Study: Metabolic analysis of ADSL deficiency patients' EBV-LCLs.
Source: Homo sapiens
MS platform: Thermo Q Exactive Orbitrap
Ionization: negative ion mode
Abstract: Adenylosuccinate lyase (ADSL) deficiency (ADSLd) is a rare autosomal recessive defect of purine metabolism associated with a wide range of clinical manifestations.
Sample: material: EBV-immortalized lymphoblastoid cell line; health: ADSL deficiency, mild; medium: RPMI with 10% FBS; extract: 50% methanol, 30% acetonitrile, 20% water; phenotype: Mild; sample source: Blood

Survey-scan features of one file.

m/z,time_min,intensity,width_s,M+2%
217.008,10.98,6.7e4,9,-
103.015,10.98,6.2e4,10,-
140.986,10.98,5.7e4,13,-
227.980,10.98,5.3e4,9,-
194.005,11.00,3.5e5,10,-
309.032,11.00,2.3e5,8,-
99.045,11.00,2.3e5,29,-
78.959,11.00,1.7e5,6,-
331.014,11.00,1.3e5,6,-
132.043,11.00,1.1e5,16,-
461.097,11.00,1.0e5,8,-
217.072,11.00,9.6e4,19,-
139.023,11.00,9.5e4,28,-
110.000,11.00,9.1e4,18,-
483.079,11.00,8.6e4,6,-
199.098,11.00,8.4e4,29,-
100.004,11.00,6.5e4,16,-
260.129,11.00,5.6e4,15,-
164.072,11.00,5.2e4,15,-
315.058,11.00,5.0e4,18,-
145.014,11.00,4.8e4,10,-
175.061,11.02,4.9e5,86,-
132.046,11.02,4.1e5,15,-
74.025,11.02,3.3e5,48,-
191.056,11.02,1.9e5,74,-
442.070,11.02,1.5e5,6,-
132.073,11.02,1.3e5,11,-
132.020,11.02,1.2e5,11,-
222.765,11.02,7.6e4,14,-
173.082,11.02,7.5e4,9,-
205.960,11.02,5.7e4,8,-
187.988,11.04,2.1e5,10,-
95.962,11.04,1.4e5,8,-
178.815,11.04,1.2e5,15,-
284.268,11.04,9.3e4,59,-
130.096,11.04,7.8e4,19,-
111.009,11.04,7.6e4,21,-
343.118,11.04,7.4e4,6,-
231.956,11.04,7.1e4,8,-
153.092,11.04,6.9e4,16,-
167.071,11.04,6.3e4,38,-
145.087,11.04,6.0e4,16,-
224.763,11.04,5.8e4,15,-
160.061,11.06,2.6e5,10,-
382.551,11.06,2.4e5,13,-
166.023,11.06,1.3e5,101,-
216.013,11.06,1.2e5,10,-
492.098,11.06,1.1e5,6,-
94.030,11.06,1.1e5,38,-
625.135,11.06,9.9e4,5,-
187.025,11.06,9.1e4,16,-
766.108,11.06,8.0e4,16,-
98.025,11.08,6.1e5,301,-
315.097,11.08,5.8e5,9,-
125.900,11.08,3.1e5,24,-
131.083,11.08,1.5e5,10,-
203.056,11.08,1.2e5,67,-
122.033,11.08,1.1e5,77,-
180.989,11.08,1.0e5,73,-
653.182,11.08,6.8e4,6,-
337.079,11.10,4.3e5,10,-
133.027,11.10,3.6e5,15,-
132.024,11.10,2.7e5,13,-
132.038,11.10,1.5e5,13,-
359.061,11.10,1.4e5,11,-
131.989,11.10,1.2e5,11,-
133.087,11.10,1.0e5,81,-
175.038,11.10,7.9e4,9,-
132.013,11.12,2.9e5,14,-
520.144,11.12,1.6e5,9,-
243.099,11.12,1.1e5,10,-
155.983,11.12,1.0e5,11,-
203.834,11.12,1.0e5,35,-
245.056,11.12,8.9e4,15,-
542.126,11.12,8.6e4,7,-
349.121,11.12,7.8e4,14,-
137.024,11.12,7.4e4,52,-
218.035,11.12,7.1e4,9,-
227.129,11.12,6.3e4,11,-
427.126,11.14,4.5e5,10,-
95.962,11.14,4.2e5,9,-
266.041,11.14,2.6e5,15,-
118.952,11.14,2.5e5,16,-
174.947,11.14,2.1e5,16,-
365.125,11.14,2.0e5,10,-
138.980,11.14,1.7e5,14,-
548.191,11.14,1.6e5,8,-
213.017,11.14,1.2e5,14,-
489.143,11.14,1.1e5,13,-
337.094,11.14,1.0e5,9,-
242.080,11.14,9.7e4,10,-
132.010,11.14,9.2e4,7,-
124.002,11.14,8.2e4,15,-
262.145,11.14,6.5e4,67,-
115.040,11.16,5.0e5,122,-
225.065,11.16,4.6e5,13,-
180.952,11.16,4.1e5,15,-
226.049,11.16,3.4e5,15,-
200.069,11.16,2.8e5,11,-
136.962,11.16,2.1e5,15,-
